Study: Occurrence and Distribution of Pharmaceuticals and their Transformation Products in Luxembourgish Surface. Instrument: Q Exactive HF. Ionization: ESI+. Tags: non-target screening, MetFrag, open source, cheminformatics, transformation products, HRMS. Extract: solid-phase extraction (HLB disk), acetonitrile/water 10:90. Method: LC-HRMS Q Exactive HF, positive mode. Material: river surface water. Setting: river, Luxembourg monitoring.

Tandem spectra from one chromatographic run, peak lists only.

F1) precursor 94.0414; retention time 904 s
BEGIN PEAKS
53.0389 ... 1
65.0387 ... 3
66.0466 ... 19
92.0578 ... 1
94.0415 ... 100
END PEAKS

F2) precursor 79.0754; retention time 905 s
BEGIN PEAKS
61.0108 ... 35
62.0186 ... 8
62.9901 ... 4
63.9978 ... 100
END PEAKS

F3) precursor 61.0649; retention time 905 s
BEGIN PEAKS
61.0109 ... 11
61.0399 ... 21
61.0650 ... 100
END PEAKS

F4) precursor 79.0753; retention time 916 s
BEGIN PEAKS
61.0108 ... 34
62.0186 ... 9
62.9901 ... 4
63.9979 ... 100
END PEAKS

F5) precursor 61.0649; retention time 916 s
BEGIN PEAKS
61.0109 ... 12
61.0399 ... 21
61.0650 ... 100
END PEAKS

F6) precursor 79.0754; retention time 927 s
BEGIN PEAKS
61.0108 ... 34
62.0187 ... 8
62.9901 ... 3
63.9979 ... 100
END PEAKS

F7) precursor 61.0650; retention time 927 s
BEGIN PEAKS
61.0109 ... 14
61.0399 ... 22
61.0650 ... 100
END PEAKS

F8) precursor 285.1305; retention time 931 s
BEGIN PEAKS
183.1166 ... 2
197.1326 ... 3
211.1483 ... 2
225.1275 ... 3
225.1636 ... 3
239.1061 ... 2
239.1433 ... 5
239.1799 ... 2
243.1384 ... 2
257.1534 ... 3
267.1016 ... 2
267.1387 ... 4
267.1746 ... 3
285.1298 ... 100
END PEAKS

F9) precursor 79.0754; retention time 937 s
BEGIN PEAKS
61.0108 ... 35
62.0187 ... 8
62.9901 ... 3
63.9979 ... 100
END PEAKS

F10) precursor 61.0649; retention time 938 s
BEGIN PEAKS
61.0109 ... 13
61.0399 ... 23
61.0650 ... 100
END PEAKS

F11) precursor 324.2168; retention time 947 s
BEGIN PEAKS
123.0806 ... 10
135.0807 ... 3
139.1118 ... 3
149.0962 ... 5
170.1177 ... 3
177.0911 ... 3
224.1258 ... 4
233.1542 ... 3
250.2000 ... 3
271.1696 ... 4
289.1801 ... 13
306.2060 ... 19
307.1898 ... 4
324.2147 ... 100
END PEAKS

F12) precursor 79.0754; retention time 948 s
BEGIN PEAKS
61.0108 ... 35
62.0186 ... 8
62.9901 ... 4
63.9979 ... 100
END PEAKS

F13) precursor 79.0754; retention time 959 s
BEGIN PEAKS
61.0108 ... 35
62.0186 ... 8
62.9901 ... 3
63.9978 ... 100
END PEAKS

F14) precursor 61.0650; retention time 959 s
BEGIN PEAKS
61.0109 ... 12
61.0399 ... 19
61.0650 ... 100
END PEAKS

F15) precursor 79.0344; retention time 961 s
BEGIN PEAKS
61.0108 ... 34
62.0186 ... 8
62.9901 ... 4
63.9979 ... 100
END PEAKS

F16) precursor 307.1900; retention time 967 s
BEGIN PEAKS
123.0806 ... 25
149.0965 ... 20
151.0755 ... 100
189.1276 ... 32
191.1068 ... 19
207.1382 ... 48
243.1379 ... 21
243.1746 ... 21
261.1483 ... 26
261.1848 ... 23
271.1689 ... 36
289.1425 ... 31
289.1797 ... 50
307.1888 ... 93
END PEAKS

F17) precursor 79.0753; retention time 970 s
BEGIN PEAKS
61.0108 ... 34
62.0186 ... 8
62.9900 ... 4
63.9978 ... 100
END PEAKS

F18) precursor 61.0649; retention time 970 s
BEGIN PEAKS
61.0109 ... 10
61.0399 ... 18
61.0650 ... 100
END PEAKS

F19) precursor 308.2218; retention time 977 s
BEGIN PEAKS
95.0857 ... 6
107.0856 ... 7
109.1013 ... 6
123.0806 ... 5
133.1013 ... 6
137.0962 ... 7
153.0912 ... 6
175.1119 ... 5
193.1226 ... 7
245.1899 ... 7
273.1850 ... 17
290.2114 ... 7
291.1955 ... 35
308.2201 ... 100
END PEAKS

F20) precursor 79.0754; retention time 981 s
BEGIN PEAKS
61.0108 ... 35
62.0186 ... 9
62.9901 ... 4
63.9979 ... 100
END PEAKS

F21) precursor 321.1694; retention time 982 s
BEGIN PEAKS
81.0699 ... 10
91.0544 ... 9
95.0856 ... 11
107.0857 ... 9
109.1014 ... 8
133.1014 ... 10
215.1433 ... 10
257.1537 ... 15
261.1495 ... 10
275.1639 ... 18
285.1849 ... 8
303.1584 ... 17
303.1946 ... 10
321.1677 ... 100
END PEAKS

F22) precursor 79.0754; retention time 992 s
BEGIN PEAKS
61.0108 ... 35
62.0186 ... 8
62.9901 ... 3
63.9979 ... 100
END PEAKS

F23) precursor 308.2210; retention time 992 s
BEGIN PEAKS
81.0700 ... 3
107.0856 ... 4
123.0805 ... 3
133.1013 ... 3
137.0963 ... 4
175.1119 ... 4
179.1068 ... 5
193.1225 ... 5
245.1900 ... 5
263.2005 ... 3
273.1849 ... 13
290.2112 ... 4
291.1954 ... 23
308.2201 ... 100
END PEAKS

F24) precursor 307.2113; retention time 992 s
BEGIN PEAKS
69.0700 ... 22
95.0857 ... 13
105.0337 ... 14
133.1013 ... 13
142.0500 ... 14
151.0757 ... 27
243.1202 ... 12
243.1747 ... 14
261.1485 ... 17
261.1851 ... 18
271.1698 ... 13
289.1425 ... 18
289.1794 ... 31
307.2076 ... 100
END PEAKS

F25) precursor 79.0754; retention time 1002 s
BEGIN PEAKS
61.0108 ... 35
62.0186 ... 9
62.9901 ... 4
63.9979 ... 100
END PEAKS

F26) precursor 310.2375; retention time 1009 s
BEGIN PEAKS
81.0700 ... 20
95.0856 ... 27
107.0857 ... 17
109.1013 ... 23
125.0962 ... 36
133.1012 ... 19
149.0962 ... 18
163.1119 ... 22
247.2059 ... 16
257.1899 ... 21
275.2006 ... 83
292.2271 ... 20
293.2112 ... 100
310.2356 ... 84
END PEAKS

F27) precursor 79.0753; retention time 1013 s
BEGIN PEAKS
61.0108 ... 35
62.0186 ... 8
62.9901 ... 4
63.9979 ... 100
END PEAKS

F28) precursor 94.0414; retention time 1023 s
BEGIN PEAKS
55.0180 ... 1
65.0387 ... 2
66.0466 ... 18
94.0415 ... 100
END PEAKS

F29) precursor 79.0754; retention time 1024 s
BEGIN PEAKS
61.0108 ... 35
62.0186 ... 8
62.9901 ... 4
63.9978 ... 100
END PEAKS

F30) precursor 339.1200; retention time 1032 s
BEGIN PEAKS
81.0700 ... 37
95.0858 ... 38
107.0859 ... 36
109.1014 ... 51
121.0649 ... 31
121.1014 ... 37
123.1171 ... 41
135.0807 ... 33
165.0911 ... 32
293.1547 ... 40
293.1908 ... 31
321.1487 ... 37
321.1869 ... 54
339.1235 ... 100
END PEAKS

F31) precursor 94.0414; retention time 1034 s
BEGIN PEAKS
55.0181 ... 1
65.0388 ... 2
66.0466 ... 19
92.0577 ... 1
94.0415 ... 100
END PEAKS

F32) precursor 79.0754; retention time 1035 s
BEGIN PEAKS
61.0108 ... 34
62.0186 ... 8
62.9901 ... 4
63.9979 ... 100
END PEAKS

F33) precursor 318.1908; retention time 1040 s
BEGIN PEAKS
67.0545 ... 47
69.0699 ... 55
91.0544 ... 49
121.1012 ... 51
133.1013 ... 49
135.0807 ... 50
135.1169 ... 58
163.0751 ... 100
181.1222 ... 51
209.1173 ... 54
260.2014 ... 41
284.2061 ... 40
300.1655 ... 67
301.2161 ... 61
END PEAKS

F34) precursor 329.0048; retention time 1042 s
BEGIN PEAKS
69.0336 ... 5
98.9843 ... 100
121.1013 ... 3
174.9924 ... 8
176.9893 ... 4
177.1276 ... 48
187.1118 ... 4
205.1225 ... 96
215.1068 ... 3
219.1383 ... 4
233.1174 ... 12
237.1487 ... 18
265.1435 ... 23
311.1629 ... 3
END PEAKS

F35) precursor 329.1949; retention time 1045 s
BEGIN PEAKS
69.0336 ... 3
98.9843 ... 65
121.1012 ... 3
149.1327 ... 3
159.1169 ... 3
174.9922 ... 4
177.1275 ... 54
187.1120 ... 3
205.1225 ... 100
219.1382 ... 4
233.1173 ... 13
237.1485 ... 18
265.1435 ... 25
329.1938 ... 16
END PEAKS

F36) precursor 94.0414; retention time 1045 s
BEGIN PEAKS
55.0181 ... 1
65.0387 ... 2
66.0465 ... 18
92.0577 ... 2
94.0414 ... 100
END PEAKS

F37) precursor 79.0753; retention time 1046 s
BEGIN PEAKS
61.0108 ... 35
62.0186 ... 8
62.9900 ... 4
63.9978 ... 100
END PEAKS

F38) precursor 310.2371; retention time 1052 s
BEGIN PEAKS
81.0700 ... 6
95.0856 ... 7
107.0857 ... 6
109.1013 ... 6
125.0961 ... 6
137.0963 ... 10
151.1119 ... 8
170.1176 ... 8
177.1273 ... 7
247.2057 ... 9
265.2162 ... 7
275.2006 ... 29
293.2111 ... 94
310.2356 ... 100
END PEAKS

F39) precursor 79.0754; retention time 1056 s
BEGIN PEAKS
61.0108 ... 35
62.0186 ... 8
62.9901 ... 4
63.9979 ... 100
END PEAKS

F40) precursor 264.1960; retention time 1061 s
BEGIN PEAKS
71.0857 ... 18
81.0700 ... 6
97.0649 ... 7
99.0806 ... 18
107.0857 ... 10
126.0915 ... 6
131.0858 ... 6
135.0805 ... 6
149.0963 ... 46
151.1119 ... 40
166.1230 ... 7
219.1745 ... 15
247.1694 ... 28
264.1936 ... 100
END PEAKS

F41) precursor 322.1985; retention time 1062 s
BEGIN PEAKS
81.0186 ... 29
94.0265 ... 100
95.0343 ... 14
108.0421 ... 31
123.0054 ... 12
136.0735 ... 8
151.0969 ... 57
166.0841 ... 12
184.0526 ... 45
192.0998 ... 18
212.0475 ... 68
222.1102 ... 21
290.2088 ... 9
322.2000 ... 23
END PEAKS

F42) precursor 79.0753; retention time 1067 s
BEGIN PEAKS
61.0108 ... 34
62.0186 ... 8
62.9901 ... 4
63.9979 ... 100
END PEAKS

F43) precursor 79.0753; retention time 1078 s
BEGIN PEAKS
61.0108 ... 34
62.0186 ... 9
62.9901 ... 3
63.9979 ... 100
END PEAKS

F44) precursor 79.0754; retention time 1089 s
BEGIN PEAKS
61.0108 ... 34
62.0186 ... 8
62.9901 ... 4
63.9979 ... 100
END PEAKS

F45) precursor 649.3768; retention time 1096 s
BEGIN PEAKS
505.3352 ... 17
577.3566 ... 100
649.3706 ... 79
END PEAKS

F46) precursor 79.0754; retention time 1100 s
BEGIN PEAKS
61.0108 ... 34
62.0186 ... 9
62.9901 ... 4
63.9979 ... 100
END PEAKS

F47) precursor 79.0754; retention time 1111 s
BEGIN PEAKS
61.0108 ... 34
62.0186 ... 8
62.9901 ... 4
63.9979 ... 100
END PEAKS

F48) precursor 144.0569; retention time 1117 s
BEGIN PEAKS
115.0543 ... 2
116.0576 ... 4
116.0621 ... 7
128.0622 ... 10
129.0655 ... 100
142.0735 ... 6
144.0574 ... 83
END PEAKS

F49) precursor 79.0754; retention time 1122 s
BEGIN PEAKS
61.0108 ... 34
62.0187 ... 8
62.9901 ... 4
63.9979 ... 100
END PEAKS

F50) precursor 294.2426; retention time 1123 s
BEGIN PEAKS
57.0701 ... 30
81.0700 ... 15
93.0701 ... 14
109.1013 ... 15
121.1013 ... 15
127.1119 ... 15
133.1014 ... 14
135.1170 ... 14
151.1119 ... 14
165.1276 ... 19
179.1432 ... 63
193.1590 ... 16
277.2163 ... 77
294.2411 ... 100
END PEAKS

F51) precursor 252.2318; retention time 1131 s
BEGIN PEAKS
67.0544 ... 39
69.0700 ... 41
81.0700 ... 69
83.0856 ... 42
95.0857 ... 79
109.1013 ... 43
121.1013 ... 30
123.1169 ... 30
133.1012 ... 27
137.1327 ... 33
151.1485 ... 29
217.1954 ... 100
235.2058 ... 66
252.2309 ... 68
END PEAKS

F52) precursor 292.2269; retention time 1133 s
BEGIN PEAKS
57.0701 ... 63
95.0493 ... 20
107.0856 ... 23
109.1013 ... 15
126.0915 ... 15
127.1119 ... 33
131.0856 ... 16
149.0963 ... 83
163.1118 ... 20
177.1275 ... 27
179.1431 ... 87
247.2056 ... 55
275.2005 ... 82
292.2249 ... 100
END PEAKS

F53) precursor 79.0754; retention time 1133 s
BEGIN PEAKS
61.0108 ... 34
62.0186 ... 9
62.9901 ... 4
63.9979 ... 100
END PEAKS

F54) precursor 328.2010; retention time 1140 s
BEGIN PEAKS
240.1463 ... 3
250.1308 ... 2
268.1418 ... 3
292.2248 ... 100
END PEAKS

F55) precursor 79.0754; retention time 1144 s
BEGIN PEAKS
61.0108 ... 34
62.0186 ... 9
62.9901 ... 4
63.9978 ... 100
END PEAKS

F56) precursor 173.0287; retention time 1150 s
BEGIN PEAKS
111.0442 ... 3
116.9663 ... 4
130.9820 ... 10
131.0856 ... 3
144.9976 ... 11
145.1012 ... 4
155.0703 ... 3
156.9977 ... 5
159.0133 ... 100
173.0290 ... 25
END PEAKS

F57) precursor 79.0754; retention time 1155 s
BEGIN PEAKS
61.0108 ... 34
62.0186 ... 9
62.9901 ... 3
63.9979 ... 100
END PEAKS

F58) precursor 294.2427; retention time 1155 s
BEGIN PEAKS
57.0701 ... 37
67.0544 ... 27
81.0700 ... 22
83.0857 ... 26
93.0700 ... 23
107.0857 ... 27
109.1014 ... 25
125.0962 ... 22
133.1015 ... 21
149.1327 ... 22
151.1119 ... 33
179.1432 ... 58
277.2162 ... 100
294.2408 ... 99
END PEAKS

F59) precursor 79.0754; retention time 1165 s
BEGIN PEAKS
61.0108 ... 34
62.0186 ... 8
62.9901 ... 4
63.9979 ... 100
END PEAKS

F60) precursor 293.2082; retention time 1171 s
BEGIN PEAKS
57.0702 ... 8
93.0700 ... 6
95.0856 ... 9
109.1014 ... 10
121.1013 ... 6
123.0241 ... 10
135.1167 ... 6
149.0965 ... 8
173.0965 ... 6
247.2062 ... 6
261.1450 ... 8
275.2007 ... 11
276.2043 ... 7
293.2095 ... 100
END PEAKS

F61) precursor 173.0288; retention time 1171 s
BEGIN PEAKS
111.0444 ... 3
116.9663 ... 5
130.9820 ... 9
131.0859 ... 3
144.9977 ... 10
145.1014 ... 4
155.0704 ... 3
156.9978 ... 6
159.0134 ... 100
173.0291 ... 28
END PEAKS

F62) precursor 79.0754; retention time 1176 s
BEGIN PEAKS
61.0108 ... 35
62.0186 ... 8
62.9901 ... 3
63.9979 ... 100
END PEAKS

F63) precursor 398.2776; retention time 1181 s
BEGIN PEAKS
317.2587 ... 3
339.2409 ... 54
341.2565 ... 7
366.2518 ... 100
371.2672 ... 5
398.2779 ... 23
END PEAKS

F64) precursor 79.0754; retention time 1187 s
BEGIN PEAKS
61.0108 ... 34
62.0186 ... 8
62.9901 ... 4
63.9979 ... 100
END PEAKS

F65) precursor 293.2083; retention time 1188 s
BEGIN PEAKS
57.0701 ... 6
81.0700 ... 5
95.0494 ... 3
95.0857 ... 7
107.0858 ... 6
119.0859 ... 3
121.1013 ... 4
161.1332 ... 4
163.1480 ... 3
243.2109 ... 4
247.2058 ... 4
261.1463 ... 5
275.2003 ... 6
293.2094 ... 100
END PEAKS

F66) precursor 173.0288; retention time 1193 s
BEGIN PEAKS
111.0442 ... 3
116.9663 ... 6
130.9820 ... 10
131.0856 ... 3
144.9977 ... 9
145.1014 ... 3
155.0705 ... 2
156.9977 ... 6
159.0133 ... 100
173.0290 ... 27
END PEAKS

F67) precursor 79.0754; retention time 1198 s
BEGIN PEAKS
61.0108 ... 34
62.0187 ... 9
62.9901 ... 3
63.9979 ... 100
END PEAKS

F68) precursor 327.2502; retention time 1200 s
BEGIN PEAKS
62.9820 ... 1
178.9457 ... 2
327.2504 ... 100
END PEAKS

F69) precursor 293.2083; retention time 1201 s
BEGIN PEAKS
57.0703 ... 5
81.0701 ... 5
83.0857 ... 6
95.0860 ... 6
105.0702 ... 5
109.1015 ... 5
119.0861 ... 5
123.1173 ... 5
135.1172 ... 4
261.1462 ... 6
261.1848 ... 6
275.0916 ... 4
275.2004 ... 6
293.2094 ... 100
END PEAKS

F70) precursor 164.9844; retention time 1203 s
BEGIN PEAKS
86.9928 ... 6
101.0085 ... 14
104.9635 ... 13
105.0034 ... 11
118.9793 ... 4
119.0191 ... 100
119.0857 ... 5
122.9739 ... 5
123.0140 ... 4
133.0347 ... 35
137.0296 ... 34
137.0961 ... 5
150.9689 ... 5
151.0454 ... 10
END PEAKS

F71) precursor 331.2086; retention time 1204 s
BEGIN PEAKS
62.9820 ... 1
142.9388 ... 1
194.9199 ... 2
273.1674 ... 1
331.2080 ... 100
END PEAKS

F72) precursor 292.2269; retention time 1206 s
BEGIN PEAKS
71.0856 ... 36
85.1013 ... 34
95.0856 ... 30
99.0805 ... 32
113.0962 ... 30
119.0858 ... 27
151.1118 ... 69
159.1170 ... 29
163.1119 ... 72
165.1275 ... 68
177.1276 ... 59
257.1897 ... 28
275.2005 ... 100
292.2254 ... 66
END PEAKS

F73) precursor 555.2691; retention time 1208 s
BEGIN PEAKS
59.0494 ... 1
83.0241 ... 1
89.0598 ... 2
90.9767 ... 1
133.0856 ... 1
157.8112 ... 1
233.8968 ... 1
271.1137 ... 1
350.8767 ... 1
411.4071 ... 1
470.5709 ... 1
525.8524 ... 1
526.3537 ... 1
555.2701 ... 100
END PEAKS

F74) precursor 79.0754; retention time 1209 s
BEGIN PEAKS
61.0108 ... 35
62.0187 ... 8
62.9901 ... 3
63.9979 ... 100
END PEAKS

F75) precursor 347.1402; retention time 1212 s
BEGIN PEAKS
57.0701 ... 66
69.0198 ... 33
73.1022 ... 34
76.0305 ... 36
86.9421 ... 33
93.0703 ... 46
167.0319 ... 62
174.0441 ... 36
210.8937 ... 59
219.0613 ... 40
255.0253 ... 36
303.1095 ... 100
315.0074 ... 45
END PEAKS

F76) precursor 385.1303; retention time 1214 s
BEGIN PEAKS
144.9930 ... 1
273.0052 ... 1
313.1805 ... 1
385.1308 ... 100
END PEAKS

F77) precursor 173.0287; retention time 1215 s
BEGIN PEAKS
111.0441 ... 2
116.9663 ... 5
130.9820 ... 9
144.9976 ... 10
155.0705 ... 2
156.9976 ... 6
159.0133 ... 100
173.0290 ... 28
END PEAKS

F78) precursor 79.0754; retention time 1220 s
BEGIN PEAKS
61.0108 ... 34
62.0187 ... 9
62.9901 ... 4
63.9979 ... 100
END PEAKS

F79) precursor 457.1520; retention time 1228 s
BEGIN PEAKS
345.0270 ... 2
399.3086 ... 1
457.1526 ... 100
END PEAKS

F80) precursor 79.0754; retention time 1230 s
BEGIN PEAKS
61.0108 ... 35
62.0187 ... 8
62.9901 ... 4
63.9979 ... 100
END PEAKS

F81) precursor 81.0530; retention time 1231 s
BEGIN PEAKS
53.0389 ... 1
54.0423 ... 1
63.0066 ... 8
64.0144 ... 2
64.9858 ... 1
65.9937 ... 21
79.0543 ... 2
81.0529 ... 100
END PEAKS

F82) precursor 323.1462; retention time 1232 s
BEGIN PEAKS
57.9137 ... 1
59.0694 ... 1
62.9819 ... 2
69.0700 ... 1
95.0857 ... 1
117.0011 ... 1
186.9122 ... 2
186.9539 ... 2
214.9970 ... 1
291.1928 ... 2
323.1463 ... 100
END PEAKS

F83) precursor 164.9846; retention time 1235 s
BEGIN PEAKS
62.9819 ... 4
86.9929 ... 6
101.0084 ... 13
103.0391 ... 5
104.9635 ... 9
105.0035 ... 14
119.0191 ... 100
119.0857 ... 6
122.9740 ... 4
123.0804 ... 4
133.0347 ... 35
137.0297 ... 36
137.0963 ... 4
151.0454 ... 12
END PEAKS

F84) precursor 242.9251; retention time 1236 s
BEGIN PEAKS
50.9929 ... 4
73.0238 ... 5
89.8977 ... 5
105.0337 ... 21
106.9509 ... 18
171.2123 ... 5
180.0632 ... 100
185.8080 ... 4
187.1114 ... 8
197.0891 ... 22
215.1077 ... 6
END PEAKS

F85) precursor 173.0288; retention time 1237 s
BEGIN PEAKS
111.0443 ... 2
116.9664 ... 5
130.9821 ... 9
144.9977 ... 10
156.9978 ... 6
159.0134 ... 100
173.0291 ... 27
END PEAKS

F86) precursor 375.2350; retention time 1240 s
BEGIN PEAKS
90.9767 ... 2
98.8637 ... 1
210.9294 ... 1
323.8639 ... 1
345.6794 ... 1
375.2352 ... 100
END PEAKS

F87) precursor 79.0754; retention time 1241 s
BEGIN PEAKS
61.0108 ... 34
62.0187 ... 8
62.9901 ... 4
63.9979 ... 100
END PEAKS

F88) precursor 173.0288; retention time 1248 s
BEGIN PEAKS
111.0442 ... 2
116.9663 ... 5
130.9821 ... 9
144.9977 ... 10
156.9978 ... 6
159.0134 ... 100
173.0291 ... 27
END PEAKS

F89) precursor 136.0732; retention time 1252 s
BEGIN PEAKS
91.0546 ... 19
94.0653 ... 18
95.9218 ... 17
118.0653 ... 34
126.1199 ... 19
136.0760 ... 100
END PEAKS

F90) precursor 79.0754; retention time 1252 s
BEGIN PEAKS
61.0108 ... 34
62.0187 ... 8
62.9901 ... 3
63.9979 ... 100
END PEAKS

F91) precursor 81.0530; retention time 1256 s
BEGIN PEAKS
53.0389 ... 1
54.0422 ... 1
63.0067 ... 5
64.0145 ... 1
64.9859 ... 1
65.9937 ... 16
79.0543 ... 2
81.0530 ... 100
END PEAKS
